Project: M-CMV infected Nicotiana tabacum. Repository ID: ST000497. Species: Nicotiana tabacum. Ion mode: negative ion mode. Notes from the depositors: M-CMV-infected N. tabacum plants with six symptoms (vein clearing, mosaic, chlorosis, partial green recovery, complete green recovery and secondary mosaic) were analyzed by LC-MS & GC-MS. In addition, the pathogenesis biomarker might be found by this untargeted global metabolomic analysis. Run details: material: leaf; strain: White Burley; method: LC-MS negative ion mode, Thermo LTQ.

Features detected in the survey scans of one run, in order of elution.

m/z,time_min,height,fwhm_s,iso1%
255.3,5.58,6.9e6,2,17
473.4,5.58,5.5e5,1,30
511.0,5.58,5.3e5,2,26
804.8,5.58,2.2e4,2,47
587.4,5.58,1.7e4,2,49
396.4,5.58,1.6e4,1,43
601.1,5.58,1.5e4,2,44
741.6,5.58,1.4e4,2,64
919.0,5.58,1.4e4,2,38
875.6,5.58,1.3e4,20,57
916.5,5.58,1.1e4,12,58
534.8,5.58,1.2e5,2,26
509.5,5.58,3.7e4,2,-
874.7,5.58,2.0e4,16,45
534.2,5.58,2.0e4,3,-
435.4,5.58,1.8e4,2,36
701.3,5.58,1.8e4,2,30
353.3,5.58,1.5e4,3,29
817.9,5.58,1.4e4,2,-
425.4,5.58,1.1e4,2,-
803.7,5.58,1.1e4,2,-
343.4,5.58,1.0e4,3,-
697.7,5.59,2.1e4,3,53
457.5,5.59,1.9e4,2,32
585.5,5.59,1.0e4,2,-
471.6,5.60,1.1e4,2,-
179.0,5.60,5.3e4,131,-
401.4,5.60,3.7e4,2,25
476.5,5.60,3.1e4,2,33
423.4,5.60,2.8e4,2,25
883.5,5.60,1.7e4,3,50
873.1,5.60,1.7e4,5,-
495.4,5.60,1.2e4,3,40
459.5,5.61,2.6e4,2,36
562.8,5.61,2.1e4,2,-
321.3,5.61,1.7e4,2,-
842.7,5.61,1.3e4,4,54
757.5,5.61,1.1e4,3,-
281.3,5.62,2.1e6,2,19
627.2,5.62,1.7e4,2,50
